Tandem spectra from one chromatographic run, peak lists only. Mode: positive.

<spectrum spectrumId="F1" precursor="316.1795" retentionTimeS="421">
<m_z>275.1526 293.1605 257.1415 239.1289 105.0362 149.0596 258.1445 276.1497 294.1726 131.0354</m_z>
<height>999 441 271 188 176 176 144 111 77 67</height>
</spectrum>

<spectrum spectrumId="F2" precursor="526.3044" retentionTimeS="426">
<m_z>341.3079 342.3113 465.2351 155.0104 185.0753 167.9841 149.0645 184.0753 267.2759 315.2075</m_z>
<height>999 372 371 114 111 102 99 92 91 90</height>
</spectrum>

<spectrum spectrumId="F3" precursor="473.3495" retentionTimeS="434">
<m_z>303.1842 223.0481 359.2102 377.2216 322.2257 217.1263 167.0236 285.1740 149.0115 322.7293</m_z>
<height>999 643 542 466 460 403 295 276 264 230</height>
</spectrum>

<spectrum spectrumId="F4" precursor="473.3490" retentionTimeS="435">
<m_z>303.1855 217.1273 223.0484 359.2122 377.2204 322.2251 285.1730 149.0133 167.0228 321.1948</m_z>
<height>999 746 680 480 462 388 367 360 321 316</height>
</spectrum>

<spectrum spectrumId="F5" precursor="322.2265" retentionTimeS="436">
<m_z>303.1845 167.0241 285.1723 131.0015 149.0133 267.1652 223.0503 112.0281 304.1875 285.2432</m_z>
<height>999 293 240 224 214 168 146 123 115 75</height>
</spectrum>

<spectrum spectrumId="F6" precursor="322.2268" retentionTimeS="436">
<m_z>303.1848 149.0123 167.0236 131.0015 267.1606 285.1795 285.2434 112.9924 301.1696 304.1881</m_z>
<height>999 490 433 225 203 190 189 161 122 97</height>
</spectrum>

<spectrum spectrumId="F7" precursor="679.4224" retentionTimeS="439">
<m_z>303.1854 359.2106 569.4104 285.1750 341.1985 304.1880 377.2208 267.1619 375.2509 551.4016</m_z>
<height>999 443 310 248 220 203 202 155 148 145</height>
</spectrum>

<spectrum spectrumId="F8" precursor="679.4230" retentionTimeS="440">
<m_z>303.1849 359.2133 321.1954 569.4122 304.1921 285.1737 341.1991 375.2455 377.1842 570.4084</m_z>
<height>999 526 248 204 151 128 120 114 99 81</height>
</spectrum>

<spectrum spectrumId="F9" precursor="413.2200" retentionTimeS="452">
<m_z>311.1913 329.2003 293.1795 337.2017 319.1921 330.1992 312.1964 355.2152 338.2125 313.2134</m_z>
<height>999 453 423 236 216 150 91 90 89 79</height>
</spectrum>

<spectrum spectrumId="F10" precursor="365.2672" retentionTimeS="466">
<m_z>309.2781 145.0176 299.1271 216.9862 297.1264 335.1968 156.9872 147.0142 363.1896 332.1667</m_z>
<height>999 127 122 95 92 85 82 80 77 65</height>
</spectrum>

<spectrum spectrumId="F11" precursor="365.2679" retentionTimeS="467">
<m_z>309.2808 299.1366 148.9646 173.0192 144.9973 335.1971 149.0190 303.1940 317.1989 111.0811</m_z>
<height>999 106 85 79 77 77 75 73 72 70</height>
</spectrum>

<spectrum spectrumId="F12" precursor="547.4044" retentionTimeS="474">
<m_z>311.1899 329.2004 293.1804 312.1930 330.2048 545.3676 184.9499 337.1020 331.2120 294.1835</m_z>
<height>999 928 445 239 192 84 55 53 52 48</height>
</spectrum>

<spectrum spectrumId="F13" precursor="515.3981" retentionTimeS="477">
<m_z>331.2152 231.1429 350.2629 223.0488 387.2456 350.7601 112.0288 313.2065 332.2185 405.2462</m_z>
<height>999 817 679 605 600 310 309 279 275 185</height>
</spectrum>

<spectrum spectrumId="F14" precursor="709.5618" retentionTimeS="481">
<m_z>353.2685 379.2821 354.2718 380.2889 184.0730 355.2780 185.0789 343.1925 381.2872 376.2727</m_z>
<height>999 766 158 138 101 34 25 23 20 16</height>
</spectrum>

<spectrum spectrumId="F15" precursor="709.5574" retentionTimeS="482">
<m_z>353.2682 379.2818 184.0727 380.2817 354.2696 381.2914 185.0714 343.1909 239.2292 361.2015</m_z>
<height>999 897 247 211 164 55 48 33 33 31</height>
</spectrum>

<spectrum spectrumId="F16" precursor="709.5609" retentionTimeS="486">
<m_z>379.2829 353.2672 380.2857 354.2723 184.0732 381.2924 337.1714</m_z>
<height>999 354 247 82 45 17 11</height>
</spectrum>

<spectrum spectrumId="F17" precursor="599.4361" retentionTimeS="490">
<m_z>337.2054 319.1957 338.2113 355.2143 356.2205 339.2452 321.2324 320.2025 339.2052 357.2377</m_z>
<height>999 240 189 123 49 37 35 30 22 18</height>
</spectrum>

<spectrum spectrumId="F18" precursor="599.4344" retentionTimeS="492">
<m_z>337.2060 355.2157 338.2072 319.1942 356.2173 497.2766 339.2172 320.1986 352.1877 334.1559</m_z>
<height>999 181 162 139 55 34 33 31 30 27</height>
</spectrum>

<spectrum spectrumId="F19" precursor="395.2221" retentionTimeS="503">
<m_z>189.0064 174.9904 203.0218 191.0051 199.0297 153.0196 177.0053 116.9758 149.0120 331.1813</m_z>
<height>999 885 532 434 279 246 243 238 220 220</height>
</spectrum>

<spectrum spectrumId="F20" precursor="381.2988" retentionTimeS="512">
<m_z>189.0059 203.0214 174.9901 185.0128 170.9959 187.0065 191.0017 157.0172 199.0265 149.0122</m_z>
<height>999 876 846 575 512 491 441 439 434 388</height>
</spectrum>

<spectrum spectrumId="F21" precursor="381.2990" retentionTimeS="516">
<m_z>189.0071 170.9947 174.9908 191.0012 203.0230 185.0089 199.0286 171.0325 381.2993 157.0183</m_z>
<height>999 868 762 700 682 671 659 450 378 375</height>
</spectrum>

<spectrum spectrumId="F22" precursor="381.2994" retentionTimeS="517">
<m_z>189.0056 185.0113 170.9973 174.9901 203.0226 199.0284 187.0055 130.9994 142.9977 171.0312</m_z>
<height>999 887 742 565 524 508 459 439 309 270</height>
</spectrum>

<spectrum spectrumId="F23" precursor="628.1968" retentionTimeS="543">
<m_z>355.0719 223.0651 299.0650 285.0128 359.0266 356.0793 373.0832 225.0418 226.0419 341.0190</m_z>
<height>999 724 607 345 266 220 214 210 175 169</height>
</spectrum>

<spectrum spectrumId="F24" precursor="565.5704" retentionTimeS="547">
<m_z>282.2798 310.3093 309.3260 283.2828 281.2996 327.3372 184.0766 311.3241 225.1608 286.1468</m_z>
<height>999 805 367 342 146 136 126 106 100 95</height>
</spectrum>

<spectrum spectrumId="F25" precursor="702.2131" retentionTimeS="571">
<m_z>184.0742 355.0722 299.0623 339.2895 359.0283 223.0634 371.1045 285.0117 356.0706 429.0886</m_z>
<height>999 958 560 534 479 399 328 281 275 238</height>
</spectrum>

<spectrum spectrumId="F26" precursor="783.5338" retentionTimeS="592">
<m_z>184.0737 534.3360 591.3946 707.4586 175.1338 476.2927 765.4850 475.2828 203.1297 99.0833</m_z>
<height>999 121 114 113 90 86 84 79 77 71</height>
</spectrum>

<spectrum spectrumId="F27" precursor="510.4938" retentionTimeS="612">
<m_z>264.2694 265.2746 252.2682 282.2791 318.7890 236.2384 283.2913 364.8040 319.7915 408.7857</m_z>
<height>999 200 177 176 118 109 104 102 74 72</height>
</spectrum>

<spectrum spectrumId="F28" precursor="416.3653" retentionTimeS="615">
<m_z>151.0757 416.3653 150.0672 191.1046 152.0805 177.0919 138.0693 205.1265 123.0795 149.0962</m_z>
<height>999 274 220 196 171 84 55 46 43 34</height>
</spectrum>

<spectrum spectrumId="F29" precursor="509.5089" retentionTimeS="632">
<m_z>254.2488 282.2789 281.2914 226.2157 336.8042 271.2736 283.2792 255.2536 408.7866 318.7922</m_z>
<height>999 401 147 147 141 123 108 105 101 95</height>
</spectrum>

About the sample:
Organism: Homo sapiens
Instrument: maXis
Method: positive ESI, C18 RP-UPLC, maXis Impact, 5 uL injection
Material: breast milk
Extract: methanol-water (4:1)
Clinical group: healthy
